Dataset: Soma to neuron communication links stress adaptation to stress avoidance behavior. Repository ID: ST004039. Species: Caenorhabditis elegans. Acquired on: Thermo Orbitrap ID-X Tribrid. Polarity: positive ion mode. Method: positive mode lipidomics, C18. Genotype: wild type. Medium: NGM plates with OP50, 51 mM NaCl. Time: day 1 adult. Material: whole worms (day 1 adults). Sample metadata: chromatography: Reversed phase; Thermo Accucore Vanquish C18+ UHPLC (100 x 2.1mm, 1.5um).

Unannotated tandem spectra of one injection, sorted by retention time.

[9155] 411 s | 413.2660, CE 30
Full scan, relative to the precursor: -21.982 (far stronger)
	62.403   293
	69.610   283
	96.761   262
	102.444   282
	105.451   256
	114.246   257
	301.140   384
	413.268   999

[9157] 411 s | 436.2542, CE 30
	52.901   270
	99.216   283
	149.023   999
	300.842   282
	344.595   296
	375.592   272

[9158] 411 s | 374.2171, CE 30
	75.101   604
	88.112   999
	119.032   657
	140.021   691
	166.093   783

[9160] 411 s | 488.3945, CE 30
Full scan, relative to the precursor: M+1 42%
	85.859   698
	171.875   790
	409.053   999
	458.277   712

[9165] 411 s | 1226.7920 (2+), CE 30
	184.073   787
	184.635   204
	228.299   223
	237.125   201
	311.420   208
	401.279   207
	537.112   252
	554.602   222
	641.454   904
	642.457   999
	643.465   333
	765.445   466
	766.446   566
	767.457   254
	824.526   556
	825.523   571
	826.525   315
	1771.035   227

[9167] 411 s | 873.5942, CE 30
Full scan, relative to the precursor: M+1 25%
	175.960   56
	184.073   999
	185.077   168
	248.058   58
	330.334   71
	755.663   66
	850.674   65

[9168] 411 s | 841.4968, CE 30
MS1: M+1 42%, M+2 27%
	162.956   223
	184.073   999
	243.970   79
	357.655   63
	782.431   91

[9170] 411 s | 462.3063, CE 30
	50.382   480
	71.391   558
	88.112   999
	91.574   512
	102.127   623
	111.379   437
	254.688   472
	421.950   477
	455.608   497

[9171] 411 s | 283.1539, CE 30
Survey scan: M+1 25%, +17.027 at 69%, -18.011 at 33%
	123.139   771
	157.815   858
	262.013   819
	283.152   999

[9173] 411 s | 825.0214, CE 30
	93.070   31
	146.982   768
	184.073   213
	335.258   54
	487.224   36
	619.472   94
	620.475   38
	641.454   999
	642.457   448
	765.446   222
	766.449   102

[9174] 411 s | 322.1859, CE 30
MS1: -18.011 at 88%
	51.713   858
	104.476   999
	125.697   926
	150.272   977
	151.673   954
	263.091   855

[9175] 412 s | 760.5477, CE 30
	123.116   406
	184.074   999
	601.518   500
	641.639   333
	723.580   349

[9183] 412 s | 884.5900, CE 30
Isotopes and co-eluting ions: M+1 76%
	184.073   999
	255.123   69
	341.177   72
	347.949   80
	524.310   106

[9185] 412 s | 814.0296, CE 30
	86.096   36
	184.073   999

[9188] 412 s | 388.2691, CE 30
	88.112   999
	94.632   490
	100.003   490
	144.011   426
	165.407   447
	175.328   476

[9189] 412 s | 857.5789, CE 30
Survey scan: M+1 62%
	184.073   999
	186.996   208
	829.511   199

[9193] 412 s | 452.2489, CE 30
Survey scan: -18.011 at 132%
	57.375   854
	89.060   999
	106.267   654
	156.460   817
	275.084   704
	367.577   744
	411.251   792

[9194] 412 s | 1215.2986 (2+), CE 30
	184.073   999
	208.011   73
	345.168   79
	524.309   159
	641.456   188
	642.456   159
	766.447   76
	802.545   89
	824.526   103
	825.525   107
	1664.039   88
	1904.163   89

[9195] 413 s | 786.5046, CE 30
	86.096   92
	95.085   32
	146.982   129
	184.073   999
	240.922   34
	309.699   32
	345.126   36
	583.215   34
	603.435   215
	727.435   79

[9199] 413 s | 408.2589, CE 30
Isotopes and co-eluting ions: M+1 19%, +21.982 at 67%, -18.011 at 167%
	76.940   999
	88.112   973
	95.483   968
	142.534   985

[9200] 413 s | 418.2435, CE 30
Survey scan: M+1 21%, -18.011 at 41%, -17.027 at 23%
	70.338   999
	74.096   732
	88.111   972
	93.644   780
	97.549   727
	125.670   920
	388.060   877

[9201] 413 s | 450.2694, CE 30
	52.724   999
	232.517   896

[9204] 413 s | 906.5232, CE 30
	146.982   343
	184.074   280
	508.864   100
	641.452   999
	732.896   104
	765.450   344
	824.521   435

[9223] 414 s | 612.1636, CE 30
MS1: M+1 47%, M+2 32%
	69.084   326
	223.065   405
	236.876   298
	281.052   556
	299.062   516
	355.071   999

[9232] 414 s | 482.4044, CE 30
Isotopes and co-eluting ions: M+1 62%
	89.060   999
	133.086   856
	181.024   404
	182.008   449
	283.174   855

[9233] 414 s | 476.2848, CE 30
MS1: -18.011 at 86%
	54.145   955
	71.129   880
	183.562   947
	277.069   999
	401.723   880

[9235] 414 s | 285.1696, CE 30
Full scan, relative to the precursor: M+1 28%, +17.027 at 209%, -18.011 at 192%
	60.903   801
	64.089   999
	150.181   903
	217.260   771

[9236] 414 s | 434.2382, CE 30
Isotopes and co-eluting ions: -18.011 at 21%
	53.349   869
	55.607   885
	57.838   798
	74.096   999
	94.209   860
	103.541   969
	132.369   925
	234.727   917

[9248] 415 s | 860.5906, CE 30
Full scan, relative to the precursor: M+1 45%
	184.073   999
	802.537   45

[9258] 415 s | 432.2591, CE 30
	66.081   326
	88.112   999
	119.086   487
	239.912   351
	251.125   399
	281.278   364
	326.321   411

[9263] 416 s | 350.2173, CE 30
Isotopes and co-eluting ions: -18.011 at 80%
	69.228   901
	137.133   999
	141.279   897

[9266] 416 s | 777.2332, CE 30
	86.096   48
	146.982   32
	184.073   999
	185.076   62
	355.071   76
	356.072   44

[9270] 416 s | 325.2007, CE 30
	55.436   577
	76.437   597
	80.692   626
	123.081   999
	203.275   567
	206.342   653

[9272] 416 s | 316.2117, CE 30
	102.091   979
	111.044   999
	208.973   695
	238.047   787

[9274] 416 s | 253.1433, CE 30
	52.898   963
	58.435   863
	63.402   999
	66.342   957
	81.128   907
	93.797   964
	106.126   943
	109.033   868
	134.386   930
	204.336   909

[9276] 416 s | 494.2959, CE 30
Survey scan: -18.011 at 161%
	57.295   857
	91.876   863
	128.471   999
	410.527   889

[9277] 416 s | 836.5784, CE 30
	133.102   31
	146.982   476
	184.073   629
	631.468   51
	653.454   999
	654.459   123
	777.444   171

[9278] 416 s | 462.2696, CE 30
	54.030   797
	88.112   999
	93.068   697
	100.033   758
	101.135   711
	102.128   844
	109.065   743

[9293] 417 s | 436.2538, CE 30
	60.855   369
	68.367   309
	73.181   373
	123.314   469
	149.023   999
	214.410   331
	277.714   347
	297.601   367
	427.635   335

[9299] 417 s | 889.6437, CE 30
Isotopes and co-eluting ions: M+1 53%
	184.073   999
	202.820   220
	320.694   214
	457.516   233
	532.685   219
	880.953   276

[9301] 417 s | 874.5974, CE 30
	102.297   278
	109.373   242
	184.074   999
	396.370   313
	656.486   268

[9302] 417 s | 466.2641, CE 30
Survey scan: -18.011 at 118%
	50.345   893
	55.820   795
	78.174   804
	79.213   770
	97.894   926
	105.884   816
	123.742   780
	399.638   999
	442.589   920

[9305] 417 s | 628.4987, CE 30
	89.059   927
	133.086   999
	224.834   843
	370.239   893
	519.328   922
	592.784   870

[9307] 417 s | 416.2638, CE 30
	52.067   542
	88.112   999
	205.088   507
	285.185   510

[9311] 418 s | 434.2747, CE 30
	54.917   813
	62.976   854
	71.040   779
	88.112   999
	392.375   834
	421.347   717

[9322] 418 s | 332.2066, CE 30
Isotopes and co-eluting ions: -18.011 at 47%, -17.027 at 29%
	52.722   805
	60.096   844
	95.108   733
	113.945   793
	169.087   999
	234.413   712
	298.386   718

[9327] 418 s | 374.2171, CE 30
	54.867   516
	62.411   537
	69.678   474
	88.112   999
	88.592   433
	144.887   528
	145.698   515
	241.012   473

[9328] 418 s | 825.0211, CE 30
	146.982   681
	184.073   136
	487.223   34
	619.471   68
	641.453   999
	642.457   435
	765.445   204
	766.449   99

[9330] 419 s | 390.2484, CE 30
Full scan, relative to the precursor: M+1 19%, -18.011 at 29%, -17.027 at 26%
	57.083   155
	71.085   278
	88.111   179
	149.023   999

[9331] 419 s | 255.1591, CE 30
	71.943   999
	73.932   915
	106.930   911
	219.174   981

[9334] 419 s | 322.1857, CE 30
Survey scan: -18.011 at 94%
	84.992   860
	131.172   795
	246.171   999
	247.017   884
